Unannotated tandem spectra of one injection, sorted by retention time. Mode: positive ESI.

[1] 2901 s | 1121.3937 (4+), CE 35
strong (>30%): 1983.314 1970.859 1966.984 1925.351 1418.300 1348.465 1247.953 1092.272 1008.362
medium (5-30%): 1991.976 1988.373 1985.389 1979.982 1979.292 1977.570 1976.547 1972.499 1970.149 1969.115 1938.213 1511.767 1460.762 1195.798 1151.752 1130.487 1094.671 1073.757 1063.927

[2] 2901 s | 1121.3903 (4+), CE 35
strong (>30%): 1512.054 1348.488 1248.105 1195.886 1092.385 1064.052 1008.473
medium (5-30%): 1998.008 1990.513 1985.329 1978.911 1972.874 1952.198 1695.561 1694.903 1610.218 1460.963 1418.439 1301.852 1266.930 1152.905 1151.858 1094.769 1073.909 1011.484 898.695 742.509 730.959

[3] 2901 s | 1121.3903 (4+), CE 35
strong (>30%): 1991.562 1985.901 1981.699 1969.295 1960.427
medium (5-30%): 1998.323 1996.319 1984.716 1983.728 1978.892 1977.072 1968.454 1963.680 1955.882 1953.804 1943.002 1938.633 1937.113 1933.334 1929.969 1910.705 1894.958 1875.443 1873.965 1869.255 1860.072 1839.622 1832.597

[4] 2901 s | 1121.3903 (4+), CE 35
strong (>30%): 1418.603 1348.913 1348.307 1248.215 1196.001 1092.408 1064.098 1008.534
medium (5-30%): 1997.557 1991.132 1986.145 1981.669 1976.458 1946.922 1610.798 1610.054 1512.064 1461.006 1301.848 1267.190 1151.846 1130.603 1105.567 1095.882 1094.672 1073.934 898.683 742.456

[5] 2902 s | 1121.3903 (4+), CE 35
strong (>30%): 1348.777 1248.297 1196.238 1092.566
medium (5-30%): 1999.040 1993.387 1981.885 1962.241 1960.752 1947.649 1695.408 1667.019 1610.310 1512.233 1447.988 1418.809 1267.360 1152.844 1151.828 1130.733 1105.878 1094.730 1074.003 1064.334 1008.718 898.746 742.529 731.283

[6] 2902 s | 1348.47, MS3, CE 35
strong (>30%): 1277.655 1212.250
medium (5-30%): 1278.648 1219.603 1203.760 1196.207 1180.101 1139.260 1074.576 1017.224 836.266
weak (<5%): 1315.016 1212.865 1197.622 719.961 561.708

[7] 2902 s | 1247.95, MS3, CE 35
strong (>30%): 1111.880 1067.204 909.609 848.787
medium (5-30%): 1177.295 1074.504 1032.957 1025.251 1009.372 915.420 719.742 641.218 622.863 546.036 523.658
weak (<5%): 1041.142 453.321

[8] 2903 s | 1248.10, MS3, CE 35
strong (>30%): 1177.359
medium (5-30%): 1210.914 1184.580 1178.840 1171.666 1145.129 1140.505 1139.540 1125.609 1117.416 1111.878 1097.908 1089.304 1080.446 1065.888 1041.695 1040.971 995.748 933.685 911.224 888.738 880.784 825.604 804.582 757.531 719.557 580.605 521.439

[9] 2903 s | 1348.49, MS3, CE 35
strong (>30%): 1277.757 1212.383
medium (5-30%): 1327.986 1323.842 1315.681 1283.177 1278.408 1271.837 1245.108 1242.272 1241.215 1229.804 1213.133 1185.935 1149.701 1038.504 845.327 670.540
weak (<5%): 1301.209 1247.238 1243.793 1200.445 1195.671 1192.646 1153.239 1070.478 757.673 609.074

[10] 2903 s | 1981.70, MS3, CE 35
strong (>30%): 1980.178 1949.020 1938.039 1919.384
medium (5-30%): 1970.674 1970.057 1968.522 1963.732 1962.557 1961.259 1956.728 1955.018 1952.618 1933.123 1928.379 1926.729 1926.011 1920.559 1918.532 1915.668 1906.799 1902.711 1901.695 1900.346 1888.555 1885.219 1874.063 1814.079

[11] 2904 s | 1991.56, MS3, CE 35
strong (>30%): 1987.925 1985.427 1981.362 1979.568 1977.573 1976.312 1972.373 1968.182 1959.480 1957.106 1953.785 1945.982 1930.735 1922.628 1913.578 1767.628
medium (5-30%): 1984.331 1966.482 1964.461 1958.754 1955.773 1954.447 1942.429 1941.299 1934.743 1925.652 1905.974 1888.938

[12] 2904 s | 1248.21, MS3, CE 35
strong (>30%): 1177.380
medium (5-30%): 1233.979 1171.778 1115.463 1111.828 1106.980 1105.889 1100.877 1098.497 959.545 784.641 719.454
weak (<5%): 1235.259 1215.167 1196.142 1168.053 1156.867 1136.666 1136.010 1113.574 1001.031 932.894 929.763 920.801 736.267 570.879 523.549 407.479

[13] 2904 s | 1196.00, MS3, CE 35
strong (>30%): 1179.477 1177.075 1158.283 1144.070 1141.416 1129.386 1097.751 1081.609 997.458 984.464 934.172 919.832 882.753 876.127 851.532 809.595 751.309 641.583
medium (5-30%): 1186.069 1163.396 1149.234 1032.287 886.399 820.437 790.316 775.451 765.005 466.248

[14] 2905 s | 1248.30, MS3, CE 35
strong (>30%): 1177.467
medium (5-30%): 1234.129 1197.315 1196.299 1195.579 1187.846 1179.507 1171.838 1162.480 1139.598 1112.259 1088.453 1059.278 1041.574 992.686 985.085 948.744 933.069 906.871 846.079 805.130 719.515 524.217 410.357
weak (<5%): 1180.664 1092.318 737.607 489.061

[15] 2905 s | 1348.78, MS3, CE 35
strong (>30%): 1277.877
medium (5-30%): 1315.506 1310.226 1298.992 1298.062 1294.319 1282.033 1280.273 1278.965 1273.916 1272.107 1268.302 1261.808 1212.338 1189.646 1140.272 1121.675 932.799 796.651 712.565
weak (<5%): 1283.039 1231.557 1186.927 1165.581 1046.191 1030.828 845.538 799.228

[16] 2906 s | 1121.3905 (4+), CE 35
strong (>30%): 1997.047 1994.298 1992.494 1990.809 1980.669 1973.309 1962.908 1949.356 1942.511 1511.957 1418.301 1348.262 1248.015 1195.796 1151.839 1092.385 1073.723 1063.909 1008.394
medium (5-30%): 1990.091 1983.317 1447.442 1327.476 1301.884 1094.647 1034.808 965.424 898.829

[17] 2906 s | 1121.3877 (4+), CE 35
strong (>30%): 1998.509 1348.456 1248.021 1195.869 1092.383 1008.507
medium (5-30%): 1992.179 1970.785 1967.456 1956.076 1954.719 1695.176 1666.641 1610.093 1512.193 1460.914 1418.570 1266.959 1152.841 1151.810 1094.665 1073.735 1064.004 1034.660 1011.488 922.620 898.686 742.423

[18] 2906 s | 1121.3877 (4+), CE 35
strong (>30%): 1987.442 1979.557
medium (5-30%): 1999.638 1997.633 1996.811 1993.887 1990.200 1988.690 1985.018 1982.072 1980.948 1978.573 1977.707 1971.075 1960.313 1953.219 1950.405 1944.982 1937.090 1936.390 1930.661 1924.875 1910.395 1898.914 1897.475 1861.484 1827.237 989.928

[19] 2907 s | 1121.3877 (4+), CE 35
strong (>30%): 1348.560 1248.153 1196.087 1092.500 1008.612
medium (5-30%): 1995.509 1980.097 1943.745 1936.496 1695.507 1610.303 1512.983 1512.167 1461.888 1460.853 1419.081 1418.477 1302.107 1267.173 1152.907 1151.839 1095.776 1094.759 1073.934 1064.209 898.639 742.419 731.314

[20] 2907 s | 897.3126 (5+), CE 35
strong (>30%): 1995.379 1992.671 1991.153 1986.698 1976.255 1962.133 1957.732 1934.166 1917.978 1130.658 873.938
medium (5-30%): 1996.555 1982.934 1981.465 1970.859 1960.015 1954.402 1953.411 1945.399 1907.616 1878.685 1131.352 1111.442 1008.377 965.443 883.005 868.635 799.665

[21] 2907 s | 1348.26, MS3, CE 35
strong (>30%): 1278.374 1277.557 1239.279 905.106 877.216
medium (5-30%): 1233.846 1139.192 1020.651 1003.808 976.921 738.962 486.843

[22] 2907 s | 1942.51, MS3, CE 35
strong (>30%): 1938.023 1929.980 1898.562 1857.199
medium (5-30%): 1940.155 1935.178 1930.871 1921.846 1917.007 1915.971 1914.800 1912.764 1903.549 1892.897 1879.190 1874.182 1867.773 1850.787 1815.040
weak (<5%): 1933.957 1933.127 1931.472 1902.173 1891.709 1872.360 1820.699 1767.335 1731.588

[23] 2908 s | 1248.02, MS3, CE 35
strong (>30%): 1219.663 1177.382 1168.720 1140.005 1112.063 1098.013 1041.350 719.172
medium (5-30%): 1224.838 1192.854 1185.223 1179.060 1158.297 1145.205 1113.538 1094.115 1089.234 1075.659 1068.574 1054.581 1019.461 1011.600 997.748 981.619 849.703 845.881 757.857 720.685

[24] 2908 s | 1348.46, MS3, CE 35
strong (>30%): 1277.750
medium (5-30%): 1309.379 1299.216 1278.652 1271.704 1247.810 1240.237 1234.976 1212.714 1188.838 1174.682 1169.961 1151.785 1150.573 977.087 928.376 787.465 667.316
weak (<5%): 1275.660 1232.440 1201.120 1120.123 1051.809 993.039 620.050 443.324 413.297

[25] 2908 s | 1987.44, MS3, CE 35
strong (>30%): 1983.661 1941.929
medium (5-30%): 1984.877 1981.340 1967.223 1960.292 1939.920 1927.156 1920.432 1917.047 1908.836 1893.256
weak (<5%): 1982.254 1979.852 1969.896 1964.064 1961.579 1959.212 1955.683 1943.857 1934.715 1932.627 1913.562 1911.615 1894.247 1884.145 1862.845 1856.692

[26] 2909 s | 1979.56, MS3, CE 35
strong (>30%): 1976.917 1953.532 1869.622
medium (5-30%): 1977.778 1971.756 1963.544 1957.771 1955.232 1939.186 1936.900 1933.277 1931.781 1924.767 1919.673 1907.527 1811.383
weak (<5%): 1969.683 1966.665 1965.282 1962.148 1960.794 1913.060 1906.098 1903.937 1887.664 1858.504 1810.223 1651.370

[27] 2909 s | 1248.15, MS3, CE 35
strong (>30%): 1177.403
medium (5-30%): 1166.812 1162.966 1139.991 1112.865 1111.946 1109.204 1106.708 1098.195 1086.133 974.144 958.051 848.858 836.523 804.643 736.677 730.341 720.444 719.626 535.571
weak (<5%): 1219.002 1183.255 1158.666 1083.221 789.580 784.656 626.290 410.411

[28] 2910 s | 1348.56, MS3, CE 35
strong (>30%): 1277.666
medium (5-30%): 1279.197 1272.041 1212.477 1206.292 1202.130 1041.163 992.746 888.752
weak (<5%): 1245.523 1217.381 1171.034 1147.795 1140.786 1096.116 1020.688 1015.613 932.671 486.288

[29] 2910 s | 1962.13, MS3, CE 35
strong (>30%): 1952.526 1922.334 1921.229 1891.435
medium (5-30%): 1962.115 1951.782 1950.703 1949.397 1947.337 1939.885 1931.745 1929.188 1925.567 1924.925 1913.373 1892.540 1870.335
weak (<5%): 1959.989 1954.363 1953.360 1946.540 1933.994 1927.929 1907.431 1896.404 1854.806 1841.921 1788.397

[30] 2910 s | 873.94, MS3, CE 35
strong (>30%): 516.039 313.437

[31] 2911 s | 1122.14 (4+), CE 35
strong (>30%): 1996.830 1972.006 1969.195 1348.478 1248.015 1195.993 1092.331 1064.140 1008.577
medium (5-30%): 1998.598 1995.332 1991.216 1981.546 1974.625 1923.526 1695.421 1610.331 1512.312 1461.061 1447.578 1418.502 1267.268 1245.855 1151.816 1130.579 1094.845 1074.242 898.652

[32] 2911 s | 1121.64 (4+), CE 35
strong (>30%): 1986.470 1984.441
medium (5-30%): 1996.789 1994.213 1991.557 1989.918 1988.462 1982.315 1980.977 1978.832 1976.534 1972.306 1966.501 1964.797 1958.033 1946.698 1934.921 1922.387 1910.529 1880.751 1793.769 990.140
weak (<5%): 1970.778 1969.114 1963.981 1955.672 1951.604 1897.195

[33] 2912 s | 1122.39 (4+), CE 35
strong (>30%): 1418.664 1348.651 1248.260 1196.156
medium (5-30%): 1995.318 1989.704 1967.188 1953.533 1945.496 1610.738 1512.890 1512.146 1462.047 1267.039 1265.005 1152.688 1151.845 1105.835 1095.715 1094.675 1092.514 1074.114 1064.246 1034.477 1008.647 898.622 742.393 731.420

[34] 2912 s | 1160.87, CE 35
strong (>30%): 1142.253 1136.382 1081.769 1080.447 1076.263 1061.304 1015.993 987.465 837.595 817.401
medium (5-30%): 1087.629 1072.448 1029.276 948.490 819.711 747.777 467.987

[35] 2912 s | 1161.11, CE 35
strong (>30%): 1134.352 1101.482 1080.857 727.486
medium (5-30%): 1106.103 1094.657 1081.645 1076.708 1072.376 1059.514 874.523 491.311
weak (<5%): 1135.975 1129.417 1127.594 1119.293 1118.683 1104.442 1103.385 1102.670 1097.055 1078.254 1077.560 1053.797 1005.467 770.525 728.375 392.309

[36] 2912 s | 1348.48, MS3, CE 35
strong (>30%): 1277.725 1212.358
medium (5-30%): 1313.330 1307.683 1299.110 1294.271 1116.620 888.134 857.910 845.695 729.388
weak (<5%): 992.528 947.447 799.454 719.391 687.610

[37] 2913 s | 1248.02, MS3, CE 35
strong (>30%): 1232.939 1188.627 1177.470 1162.857 1149.795 1111.693 1097.740 428.372
medium (5-30%): 1196.325 1157.651 1147.793 1104.362 1096.316 985.188 932.996 757.562 756.758 739.283

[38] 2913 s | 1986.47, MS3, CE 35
strong (>30%): 1975.092 1970.471 1966.760 1963.311 1953.531 1919.956 1892.476
medium (5-30%): 1984.166 1981.632 1980.819 1977.012 1969.327 1968.137 1955.234 1951.732 1949.623 1948.612 1943.045 1936.715 1934.407 1930.200 1913.693 1908.526 1871.692 1866.358 1848.015 1835.991 1754.715

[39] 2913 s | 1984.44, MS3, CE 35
strong (>30%): 1965.097 1958.880 1950.670 1860.413
medium (5-30%): 1978.786 1977.448 1974.981 1972.225 1968.578 1967.387 1966.722 1964.074 1960.958 1959.707 1956.606 1955.416 1946.830 1944.958 1935.439 1902.159 1832.111 1828.992
weak (<5%): 1982.043 1980.187 1973.731 1948.633 1895.392 1813.228

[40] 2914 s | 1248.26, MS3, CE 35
strong (>30%): 1179.449 1177.655 1168.661 1163.089 1111.859 719.427
medium (5-30%): 1227.374 1215.671 1197.946 1196.291 1176.850 1158.028 1140.909 1139.603 1112.927 1098.294 1083.821 981.547 976.779 927.381 912.017 784.703 739.509 721.532 636.562 635.309 337.254
weak (<5%): 849.453

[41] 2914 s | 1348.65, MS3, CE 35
strong (>30%): 1277.791 1211.975 1127.372
medium (5-30%): 1341.329 1315.638 1292.734 1245.647 1243.899 1235.475 1204.705 1196.484 1168.018 1138.283 1098.830 1087.987 985.380 712.240 676.579 674.761 445.361
weak (<5%): 1280.827 1040.526 894.243 893.422 372.056

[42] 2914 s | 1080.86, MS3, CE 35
strong (>30%): 1065.638 1059.422 1043.154 1010.942 980.417 952.429
medium (5-30%): 1063.955 1060.566 1025.175 1022.345 1019.354 973.671 968.445 967.683 945.632 941.674 904.812 898.835 859.490 841.495 811.363 742.299 728.832 712.587 631.493 491.988 397.216 339.285

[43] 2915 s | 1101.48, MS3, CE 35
strong (>30%): 1097.155 1077.681 1075.088 323.936
medium (5-30%): 1053.731 877.475 857.547

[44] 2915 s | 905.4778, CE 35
strong (>30%): 735.394
medium (5-30%): 740.389 570.334 491.360
weak (<5%): 641.308

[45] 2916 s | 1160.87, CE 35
strong (>30%): 1138.331 1115.767 1105.810 1101.980 1081.796 1031.286 672.925
medium (5-30%): 1142.605 1102.601 919.576 899.614 848.109 847.069 820.113 727.418 676.645 539.342 526.687 503.310 487.768 449.256

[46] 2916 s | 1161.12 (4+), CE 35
strong (>30%): 1305.101 1080.870
medium (5-30%): 1989.472 1974.840 1962.438 1920.026 1399.789 1255.905 1212.288 1134.239 1106.234 1101.530 727.521
weak (<5%): 1996.419 1995.195 1991.766 1987.634 1983.195 1965.027 1938.163 1474.446 1468.720 1441.557 1299.071 1113.159 1059.393 874.542 728.509

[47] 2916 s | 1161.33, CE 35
strong (>30%): 1134.428 1101.713 1080.972 727.485
medium (5-30%): 1106.074 1076.735 1059.612 875.398 874.288
weak (<5%): 1137.344 1132.928 1113.650 1097.712 1097.010 1082.256 1080.358 1061.451 1006.510 1005.363 987.823 986.706 979.073 728.618 709.638 622.544 491.474

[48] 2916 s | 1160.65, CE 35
strong (>30%): 1123.299 1116.616 1114.991 1049.805 1046.990 807.486 733.525 686.791 661.464
medium (5-30%): 1132.176 1096.731 857.119 796.290 773.527 707.136 492.216 371.401

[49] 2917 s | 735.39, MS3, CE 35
strong (>30%): 570.324 491.335 326.205
medium (5-30%): 717.398 638.478 542.384 471.361 453.157 425.252 227.052
weak (<5%): 552.443 473.189

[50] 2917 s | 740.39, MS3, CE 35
strong (>30%): 722.350 712.450 623.402 570.419 496.303 471.318 425.387
medium (5-30%): 704.381 694.400 669.654 669.048 643.476 641.195 625.404 598.358 552.286 527.552 524.282 514.191 488.404 478.153 469.692 453.166 397.449 387.139 351.248 326.176
weak (<5%): 379.355

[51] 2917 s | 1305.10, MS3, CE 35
strong (>30%): 1288.855 1283.883 1267.393 1256.038 1212.328 1166.990 1111.750 1005.510
medium (5-30%): 1289.913 1271.695 1270.380 1249.921 1246.718 1234.820 1229.172 1227.130 1223.776 1218.296 1206.818 1192.007 1179.165 1155.156 1080.913 1011.550 1009.725 980.513 953.008 655.361

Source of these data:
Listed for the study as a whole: food metagenome, blank sample
Acquired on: LTQ-FT (Thermo Fisher Scientific)
Run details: food: Yogurt; organism: food metagenome
Data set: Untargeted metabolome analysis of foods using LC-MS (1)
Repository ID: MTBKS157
